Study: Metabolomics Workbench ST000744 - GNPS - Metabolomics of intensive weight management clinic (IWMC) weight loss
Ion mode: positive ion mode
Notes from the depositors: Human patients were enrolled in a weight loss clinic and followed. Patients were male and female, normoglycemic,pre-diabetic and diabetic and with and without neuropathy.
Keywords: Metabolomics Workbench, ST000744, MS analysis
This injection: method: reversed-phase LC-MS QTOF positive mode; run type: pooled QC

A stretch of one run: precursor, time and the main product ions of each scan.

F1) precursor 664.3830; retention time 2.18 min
{"mass_to_charge": [647.3626,535.2366,517.2299,184.0701,591.3018,105.0715,295.1156,265.1036],
 "RelativeIntensity": [1.00,0.18,0.11,0.06,0.05,0.05,0.05,0.04]}

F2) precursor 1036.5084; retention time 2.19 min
{"mass_to_charge": [531.2753,1036.5131,548.2989,397.2014,547.2737],
 "RelativeIntensity": [1.00,0.69,0.51,0.06,0.05]}

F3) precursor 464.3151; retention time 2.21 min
{"mass_to_charge": [464.3101,292.2993,310.3106,446.3095,171.1365,447.3403,88.1128,429.3340,383.3272,411.3286,223.1712,390.2696,403.3644,429.3525,429.2466,401.3462,163.1507,173.0206],
 "RelativeIntensity": [1.00,0.18,0.13,0.10,0.09,0.08,0.05,0.02,0.02,0.02,0.01,0.01,0.01,0.01,0.01,0.01,0.01,0.01]}

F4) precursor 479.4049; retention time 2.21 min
{"mass_to_charge": [479.4053,299.1844,59.0636,461.3905,443.3499,378.2158,462.3842,419.2099,391.3790,359.2575,88.1106,444.2568,359.2233,462.2780,444.3297,443.3989,419.2879,419.3428],
 "RelativeIntensity": [1.00,0.22,0.09,0.08,0.05,0.04,0.04,0.03,0.03,0.03,0.02,0.02,0.02,0.02,0.02,0.02,0.02,0.02]}

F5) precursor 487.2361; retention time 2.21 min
{"mass_to_charge": [487.2358,235.1086,281.0710,217.0974,151.0501,452.3835,341.3077,444.2489,469.2480,225.0695,431.1965,146.9810,295.2107],
 "RelativeIntensity": [1.00,0.22,0.19,0.11,0.03,0.02,0.02,0.01,0.01,0.01,0.01,0.01,0.01]}

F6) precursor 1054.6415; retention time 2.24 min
{"mass_to_charge": [524.3695,1054.6478],
 "RelativeIntensity": [1.00,0.23]}

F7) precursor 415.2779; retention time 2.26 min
{"mass_to_charge": [295.1951,415.2831,355.2193,119.0847,313.2056,355.2534],
 "RelativeIntensity": [1.00,0.22,0.18,0.06,0.05,0.05]}

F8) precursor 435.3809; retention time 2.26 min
{"mass_to_charge": [435.3761,417.3372,59.0618,377.2079,399.3250,377.1284,377.1896,229.0014,295.1914,80.9451,197.0803,159.1161,277.2219,394.1821,229.0083,183.0397,165.0202,121.0951],
 "RelativeIntensity": [1.00,0.20,0.17,0.14,0.11,0.10,0.08,0.06,0.05,0.04,0.03,0.03,0.03,0.02,0.02,0.02,0.01,0.01]}

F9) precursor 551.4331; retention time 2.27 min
{"mass_to_charge": [551.4374,295.1949,534.2908,184.0735,119.0847,120.0911,238.1684,237.1618,533.4423,59.0633,313.2047,491.3290],
 "RelativeIntensity": [1.00,0.74,0.43,0.10,0.08,0.04,0.04,0.04,0.04,0.04,0.03,0.03]}

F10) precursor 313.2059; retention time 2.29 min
{"mass_to_charge": [295.1958,149.0232,91.0551,205.0876,295.2820],
 "RelativeIntensity": [1.00,0.76,0.48,0.23,0.05]}

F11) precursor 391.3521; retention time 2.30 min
{"mass_to_charge": [149.0234,167.0333,279.1602,59.0633,331.1519,261.1492],
 "RelativeIntensity": [1.00,0.12,0.09,0.06,0.05,0.04]}

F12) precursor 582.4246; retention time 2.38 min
{"mass_to_charge": [524.3712,582.4256,184.0732,506.3602],
 "RelativeIntensity": [1.00,0.13,0.10,0.08]}

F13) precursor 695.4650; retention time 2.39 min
{"mass_to_charge": [554.3366,695.4686,580.5376,554.8313,104.1052,562.3121,664.2556,605.1784],
 "RelativeIntensity": [1.00,0.33,0.27,0.11,0.07,0.05,0.05,0.04]}

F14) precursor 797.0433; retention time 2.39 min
{"mass_to_charge": [546.3503,524.3718,797.0370,487.2767,184.0722,547.3620,506.3731],
 "RelativeIntensity": [1.00,0.68,0.59,0.15,0.07,0.05,0.04]}

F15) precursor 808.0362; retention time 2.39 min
{"mass_to_charge": [546.3519,808.0327,487.2802,547.3559],
 "RelativeIntensity": [1.00,0.30,0.20,0.08]}

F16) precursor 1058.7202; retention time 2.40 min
{"mass_to_charge": [1058.7202,1047.7341,524.3721,546.3524,1048.7255,1048.7631],
 "RelativeIntensity": [1.00,0.32,0.09,0.05,0.03,0.02]}

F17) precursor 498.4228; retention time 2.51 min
{"mass_to_charge": [498.4297,285.1779,481.4023,284.1783,283.1744,445.3663,133.0857,89.0584,179.1146,177.1131,134.0862,372.9799,480.4113,463.3693,463.4301,178.1126,347.2313,186.0753],
 "RelativeIntensity": [1.00,0.22,0.20,0.17,0.08,0.05,0.04,0.04,0.04,0.03,0.02,0.02,0.02,0.02,0.02,0.01,0.01,0.01]}

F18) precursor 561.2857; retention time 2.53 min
{"mass_to_charge": [561.2885,59.0627,520.2634,385.3470,544.4136,543.4699,441.1517,479.2070,283.1464,105.1151],
 "RelativeIntensity": [1.00,0.07,0.03,0.02,0.02,0.02,0.02,0.01,0.01,0.01]}

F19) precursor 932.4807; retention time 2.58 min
{"mass_to_charge": [637.3061,654.3319,932.4865,581.2412],
 "RelativeIntensity": [1.00,0.57,0.15,0.12]}

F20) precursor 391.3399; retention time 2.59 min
{"mass_to_charge": [149.0223,167.0328,195.1218,279.1599,251.0491],
 "RelativeIntensity": [1.00,0.12,0.09,0.06,0.06]}

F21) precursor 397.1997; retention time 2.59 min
{"mass_to_charge": [397.2015,119.0853,263.1308,315.2365,135.0832,133.0667,91.0571,83.0502,107.0865,337.1853],
 "RelativeIntensity": [1.00,0.57,0.29,0.09,0.07,0.07,0.04,0.03,0.03,0.03]}

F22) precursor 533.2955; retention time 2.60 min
{"mass_to_charge": [119.0848,120.0882,133.0646,398.2040,412.1802,399.2110,413.1841,134.0669,265.1343,308.1187,121.0927,264.1331,263.1330,237.1636,397.2091,309.1239,399.1919,277.1062],
 "RelativeIntensity": [1.00,0.56,0.24,0.17,0.16,0.15,0.13,0.12,0.11,0.11,0.10,0.10,0.10,0.09,0.07,0.06,0.06,0.06]}

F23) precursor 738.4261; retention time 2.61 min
{"mass_to_charge": [738.4203,102.1272,637.3059,581.2469,102.0926,469.1245],
 "RelativeIntensity": [1.00,0.17,0.13,0.06,0.02,0.01]}

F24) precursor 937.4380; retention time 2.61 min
{"mass_to_charge": [659.2874,937.4433,301.1394],
 "RelativeIntensity": [1.00,0.98,0.39]}

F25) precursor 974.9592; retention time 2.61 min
{"mass_to_charge": [637.3085,659.2898,974.9615,654.3331,638.3101,581.2426,660.2932,639.3122],
 "RelativeIntensity": [1.00,0.75,0.75,0.23,0.21,0.15,0.10,0.04]}

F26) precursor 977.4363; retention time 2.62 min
{"mass_to_charge": [659.2897,977.4426,660.2904],
 "RelativeIntensity": [1.00,0.81,0.11]}

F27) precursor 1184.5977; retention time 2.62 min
{"mass_to_charge": [531.2748,1184.6041,548.2975,637.3040,397.2025],
 "RelativeIntensity": [1.00,0.61,0.14,0.06,0.05]}

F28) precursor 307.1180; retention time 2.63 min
{"mass_to_charge": [307.1165,263.0158,133.0627,147.1134,95.0818,272.1700,246.9993],
 "RelativeIntensity": [1.00,0.23,0.16,0.11,0.09,0.08,0.07]}

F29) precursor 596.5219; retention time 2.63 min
{"mass_to_charge": [561.4902,579.5050,578.4818,543.4843,560.4739,561.4626,433.1507,279.2354,538.3637,578.5109,392.3669,263.2333,543.4512,525.4824,464.3884,189.1592,561.4376,446.3719],
 "RelativeIntensity": [1.00,0.71,0.68,0.43,0.33,0.14,0.13,0.12,0.12,0.10,0.10,0.09,0.08,0.08,0.08,0.07,0.07,0.06]}

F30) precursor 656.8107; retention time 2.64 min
{"mass_to_charge": [639.3124,637.3046,583.2503,656.8109,581.2430,640.3170,654.3305,527.1852,582.2503,525.1829,638.3119],
 "RelativeIntensity": [1.00,0.68,0.39,0.28,0.19,0.16,0.10,0.08,0.08,0.06,0.05]}

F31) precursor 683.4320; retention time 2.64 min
{"mass_to_charge": [683.4312,642.3127,219.1718,498.2267,554.2977,638.3165,442.1559,163.1094,562.3182,336.1259,681.2804,642.3601,554.2761,405.3315,637.2887,153.1365,660.3243,354.1144],
 "RelativeIntensity": [1.00,0.26,0.24,0.15,0.14,0.12,0.12,0.08,0.03,0.03,0.02,0.02,0.02,0.02,0.02,0.02,0.01,0.01]}

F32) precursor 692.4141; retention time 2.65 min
{"mass_to_charge": [675.3934,692.4185,563.2490,601.3246,119.0829,295.1201,259.1762,619.3466,660.2766],
 "RelativeIntensity": [1.00,0.89,0.10,0.09,0.09,0.06,0.06,0.05,0.04]}

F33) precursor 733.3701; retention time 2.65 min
{"mass_to_charge": [733.3696,97.0750,673.5000,59.0631,659.2741,637.3137,184.0686,674.4252,613.4578,673.3241],
 "RelativeIntensity": [1.00,0.46,0.12,0.11,0.09,0.08,0.05,0.04,0.04,0.04]}

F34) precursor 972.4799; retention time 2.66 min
{"mass_to_charge": [637.3068,654.3340,972.4847,638.3115,581.2430,655.3373],
 "RelativeIntensity": [1.00,0.36,0.28,0.17,0.16,0.05]}

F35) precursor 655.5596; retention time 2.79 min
{"mass_to_charge": [638.3113,582.2476,655.5613,526.1845,581.2456],
 "RelativeIntensity": [1.00,0.35,0.33,0.07,0.05]}

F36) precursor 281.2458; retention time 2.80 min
{"mass_to_charge": [151.0276,150.0260,149.0217,207.0907,121.0272,123.0350,206.0901,122.0311,245.2197],
 "RelativeIntensity": [1.00,0.76,0.47,0.16,0.06,0.06,0.05,0.05,0.04]}

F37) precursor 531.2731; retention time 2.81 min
{"mass_to_charge": [531.2758,119.0852,397.2019,133.0651,263.1281,411.1830,307.1175,235.1478],
 "RelativeIntensity": [1.00,0.41,0.11,0.09,0.08,0.07,0.05,0.03]}

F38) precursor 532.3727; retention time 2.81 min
{"mass_to_charge": [119.0851,532.3746,120.0887,473.3018,398.2027,412.1858,133.0643,263.1285,264.1298,134.0684,397.2019,307.1185,308.1222,411.1800,236.1517],
 "RelativeIntensity": [1.00,0.63,0.35,0.33,0.21,0.20,0.18,0.11,0.10,0.09,0.09,0.08,0.07,0.05,0.05]}

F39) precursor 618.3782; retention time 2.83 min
{"mass_to_charge": [618.3718,88.1123,531.2801,338.2400,337.2368,339.2505,340.2595,558.3517,88.0772,560.3664,119.0854],
 "RelativeIntensity": [1.00,0.23,0.08,0.03,0.03,0.03,0.02,0.02,0.01,0.01,0.01]}

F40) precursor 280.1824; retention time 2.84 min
{"mass_to_charge": [149.0231,150.0263,206.0891,205.0863,121.0281,122.0324],
 "RelativeIntensity": [1.00,0.99,0.18,0.06,0.05,0.04]}

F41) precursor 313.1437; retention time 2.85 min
{"mass_to_charge": [149.0227,91.0549,205.0846,239.0744,296.2078],
 "RelativeIntensity": [1.00,0.73,0.32,0.06,0.05]}

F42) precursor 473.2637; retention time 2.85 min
{"mass_to_charge": [473.2661,59.0620,306.1972,305.1883,430.2861,301.1359,412.9660,413.2654],
 "RelativeIntensity": [1.00,0.14,0.02,0.02,0.01,0.01,0.01,0.01]}

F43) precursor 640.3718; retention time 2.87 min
{"mass_to_charge": [640.3734,102.1265,421.2582,623.5013,605.5046,587.4896,623.3094,539.2475,580.3739,204.1029,379.2216,580.2906,279.2257,362.2069,605.5270,554.2512,539.3698,536.2373],
 "RelativeIntensity": [1.00,0.19,0.13,0.05,0.04,0.03,0.03,0.03,0.02,0.02,0.02,0.01,0.01,0.01,0.01,0.01,0.01,0.01]}

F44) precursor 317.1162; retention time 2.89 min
{"mass_to_charge": [317.1126,281.2455,299.2542,256.9601,263.2388,282.2530,196.9794,179.1783,155.1469,109.0975,179.1415,300.2544,161.1279,135.1206,163.1490,98.9788,95.0802,245.2251],
 "RelativeIntensity": [1.00,0.42,0.15,0.12,0.09,0.08,0.05,0.05,0.05,0.04,0.04,0.04,0.04,0.03,0.03,0.03,0.02,0.02]}

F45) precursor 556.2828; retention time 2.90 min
{"mass_to_charge": [539.2571,159.0797,556.2766,373.1009,483.1897,357.0667,231.0772,175.0147],
 "RelativeIntensity": [1.00,0.14,0.14,0.10,0.09,0.07,0.05,0.04]}

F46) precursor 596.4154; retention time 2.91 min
{"mass_to_charge": [561.4893,596.4188,403.3532,543.4733,579.5057,578.4976,137.0571,525.4590,449.3784,543.3679,279.2365,543.4982,561.4549,445.2829,538.3959,560.4844],
 "RelativeIntensity": [1.00,0.78,0.34,0.31,0.24,0.14,0.11,0.11,0.08,0.08,0.06,0.06,0.06,0.05,0.05,0.04]}

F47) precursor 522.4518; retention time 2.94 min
{"mass_to_charge": [505.4270,522.4441,469.4086,487.4196,184.0725,287.1974,104.1087,389.3192,313.2971,504.4036,487.4414,451.4035,86.1006,381.3082,379.2769],
 "RelativeIntensity": [1.00,0.74,0.50,0.49,0.22,0.15,0.07,0.06,0.05,0.05,0.05,0.05,0.05,0.04,0.04]}

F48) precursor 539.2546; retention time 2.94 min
{"mass_to_charge": [539.2570,159.0796,483.1901,522.4205,231.0771,481.2627,522.4435,175.0144,253.1217,373.1161,261.1138,521.4214,184.0750,504.4045,107.0500,131.0817,131.0488,223.1694],
 "RelativeIntensity": [1.00,0.22,0.13,0.07,0.05,0.04,0.04,0.04,0.04,0.03,0.03,0.03,0.03,0.03,0.02,0.02,0.02,0.02]}

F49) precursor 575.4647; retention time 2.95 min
{"mass_to_charge": [575.4660,557.4581,433.1532,280.1632,149.0228,279.1586,335.1784,205.0857,539.4376,150.0230,389.3402,475.3761,511.4604,271.2065,279.1094,515.3364,206.0963,279.2255],
 "RelativeIntensity": [1.00,0.32,0.28,0.16,0.15,0.14,0.08,0.07,0.06,0.06,0.05,0.05,0.04,0.04,0.03,0.03,0.02,0.02]}

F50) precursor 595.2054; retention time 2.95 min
{"mass_to_charge": [560.4780,578.4876,577.4834,595.2028,317.1179,559.4724,392.3601,391.3565,535.3834,542.4909,279.2354,281.2457,59.0610,405.3710,280.2340,542.4419,541.4445,506.4548],
 "RelativeIntensity": [1.00,0.90,0.57,0.53,0.22,0.15,0.13,0.13,0.11,0.09,0.09,0.08,0.08,0.07,0.06,0.06,0.06,0.06]}

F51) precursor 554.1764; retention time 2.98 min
{"mass_to_charge": [371.1007,355.0703,223.0632,554.1791,267.0010,281.0497,537.1518,420.1822,537.4441,297.0787,207.0320,519.1471],
 "RelativeIntensity": [1.00,0.60,0.24,0.20,0.17,0.17,0.12,0.09,0.07,0.06,0.05,0.05]}

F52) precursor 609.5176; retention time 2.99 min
{"mass_to_charge": [609.5125,574.4874,592.4893,433.3758,591.4989,574.5079,433.3612,592.4553,355.2321,489.3048,489.3224,59.0633,311.2220,280.2491,573.3678,125.1006,88.1102,280.2321],
 "RelativeIntensity": [1.00,0.17,0.13,0.12,0.09,0.09,0.08,0.07,0.04,0.04,0.03,0.03,0.03,0.03,0.03,0.02,0.02,0.02]}

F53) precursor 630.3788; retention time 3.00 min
{"mass_to_charge": [630.3812,531.2745,100.1128,119.0866,411.1729,613.5043,397.1893,595.4979,589.4034,397.2113,263.1314],
 "RelativeIntensity": [1.00,0.47,0.11,0.07,0.05,0.04,0.04,0.04,0.02,0.02,0.02]}

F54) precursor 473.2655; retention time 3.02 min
{"mass_to_charge": [473.2624,59.0621,413.2620,88.1117,420.3792,219.1712,456.3569],
 "RelativeIntensity": [1.00,0.13,0.07,0.05,0.03,0.01,0.01]}

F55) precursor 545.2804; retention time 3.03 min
{"mass_to_charge": [435.1715,545.2787,229.0005,183.0414,379.1064],
 "RelativeIntensity": [1.00,0.53,0.28,0.14,0.10]}

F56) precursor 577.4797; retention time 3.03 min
{"mass_to_charge": [577.4766,559.4703,391.3531,523.4510,532.2618,279.2440,541.4739,541.4411,191.1412,265.2160,517.1184,513.4724],
 "RelativeIntensity": [1.00,0.57,0.10,0.08,0.05,0.04,0.04,0.03,0.03,0.03,0.03,0.03]}

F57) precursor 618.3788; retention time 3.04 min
{"mass_to_charge": [618.3779,88.1112,531.2790,337.2337,338.2437,435.1715,340.2658,545.2756,119.0843,601.3918,559.1733,339.2564,455.3443,184.0779,601.4333,601.4610],
 "RelativeIntensity": [1.00,0.44,0.14,0.13,0.09,0.08,0.06,0.05,0.05,0.04,0.04,0.04,0.03,0.02,0.02,0.02]}

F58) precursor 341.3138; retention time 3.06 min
{"mass_to_charge": [341.3105,59.0622,301.1407,281.2467,323.2276,85.0657,229.0372,165.0710,263.2347,152.0667,299.2380,281.2752,97.1010,324.3117,296.2838,291.1918,280.9415,119.0821],
 "RelativeIntensity": [1.00,0.84,0.83,0.28,0.25,0.17,0.14,0.12,0.07,0.07,0.07,0.06,0.06,0.05,0.05,0.05,0.05,0.05]}

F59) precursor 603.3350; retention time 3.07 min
{"mass_to_charge": [603.3400,323.2755,543.3621,585.4808,435.1785,59.0631,586.3272,543.2213,545.2667,481.2228,585.4999,325.2845,585.4124,439.2172],
 "RelativeIntensity": [1.00,0.25,0.06,0.06,0.05,0.04,0.04,0.04,0.02,0.02,0.02,0.02,0.01,0.01]}

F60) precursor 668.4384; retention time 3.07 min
{"mass_to_charge": [668.4379,59.0618,651.5013,666.3266,541.4529,59.0704,619.4305,608.4425,119.0859,323.2247],
 "RelativeIntensity": [1.00,0.06,0.02,0.01,0.01,0.01,0.01,0.01,0.01,0.01]}

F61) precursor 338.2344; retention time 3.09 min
{"mass_to_charge": [59.0627,321.2841,60.0631,60.0820],
 "RelativeIntensity": [1.00,0.20,0.16,0.12]}

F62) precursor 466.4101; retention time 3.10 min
{"mass_to_charge": [449.4010,323.2257,449.3754,324.2278,406.2368,449.3514,431.3601,403.3578,239.1513,133.0806,413.3351,425.2692,424.2299,294.3242,89.0592,424.2816,406.2225,133.0928],
 "RelativeIntensity": [1.00,0.81,0.66,0.63,0.61,0.57,0.37,0.36,0.35,0.31,0.27,0.25,0.25,0.21,0.19,0.19,0.18,0.17]}

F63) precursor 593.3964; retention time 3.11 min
{"mass_to_charge": [576.4718,363.1731,558.4639,419.2361,475.2979,307.1056,575.4697,279.2331,540.4453,251.0476,522.4259,280.2365,522.4460,473.3404,461.3620,445.3768,533.3013,277.2116],
 "RelativeIntensity": [1.00,0.85,0.78,0.50,0.38,0.31,0.22,0.21,0.19,0.15,0.12,0.12,0.11,0.07,0.07,0.05,0.05,0.05]}

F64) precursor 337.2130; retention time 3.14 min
{"mass_to_charge": [59.0621,337.2132,279.0875,201.0481],
 "RelativeIntensity": [1.00,0.71,0.09,0.07]}

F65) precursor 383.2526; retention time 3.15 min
{"mass_to_charge": [323.2239,383.2531,301.1401],
 "RelativeIntensity": [1.00,0.68,0.10]}

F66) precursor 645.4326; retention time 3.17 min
{"mass_to_charge": [301.1405,645.4366,367.2784],
 "RelativeIntensity": [1.00,0.53,0.10]}

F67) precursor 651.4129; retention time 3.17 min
{"mass_to_charge": [651.4133,367.2850,399.2953,59.0622,633.5035,591.4178,307.2479,633.5293,591.3817,293.2314,399.3156,592.5407,591.4487,345.2247],
 "RelativeIntensity": [1.00,0.11,0.08,0.04,0.02,0.02,0.02,0.02,0.01,0.01,0.01,0.01,0.01,0.01]}

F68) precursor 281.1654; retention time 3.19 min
{"mass_to_charge": [151.0282,150.0265,149.0223,281.1647,207.0917,206.0867,123.0340,122.0324,205.0811],
 "RelativeIntensity": [1.00,0.83,0.58,0.22,0.18,0.08,0.05,0.05,0.04]}

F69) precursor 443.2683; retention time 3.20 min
{"mass_to_charge": [323.2256,443.2629,309.2099,383.2490,341.2368],
 "RelativeIntensity": [1.00,0.96,0.47,0.26,0.06]}

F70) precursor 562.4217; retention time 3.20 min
{"mass_to_charge": [562.4233,503.2526,527.3876,104.1061,184.0686,544.4770,431.2669,504.2036,502.3112,560.6508,545.4869,428.1714,502.1372],
 "RelativeIntensity": [1.00,0.04,0.04,0.03,0.02,0.02,0.02,0.02,0.01,0.01,0.01,0.01,0.01]}

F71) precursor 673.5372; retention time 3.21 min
{"mass_to_charge": [329.2428,673.5333,367.2820,389.2639,613.4988],
 "RelativeIntensity": [1.00,0.89,0.17,0.05,0.05]}

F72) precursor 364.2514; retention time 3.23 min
{"mass_to_charge": [323.2266,329.2979,347.3073,255.2582,254.2588,328.2913,346.2196,364.2544],
 "RelativeIntensity": [1.00,0.71,0.51,0.12,0.07,0.06,0.06,0.05]}

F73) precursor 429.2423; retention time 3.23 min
{"mass_to_charge": [429.2419,309.2480,165.0918,281.2473,299.2581,347.1992,411.3447,394.3813,411.3905,59.0633,380.3321,369.2387,162.9586,343.1720,147.1106,328.2200,139.1505,125.1324],
 "RelativeIntensity": [1.00,0.07,0.07,0.07,0.06,0.05,0.04,0.04,0.03,0.03,0.03,0.03,0.02,0.02,0.02,0.02,0.01,0.01]}

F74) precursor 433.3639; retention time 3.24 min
{"mass_to_charge": [433.3672,416.2169,415.3594,373.2912,415.3443,367.2867,119.0834,415.2413,387.3724,416.2586,350.1556,120.0916,154.1211,107.0908,89.0724],
 "RelativeIntensity": [1.00,0.29,0.12,0.09,0.07,0.04,0.04,0.03,0.03,0.03,0.02,0.02,0.02,0.01,0.01]}
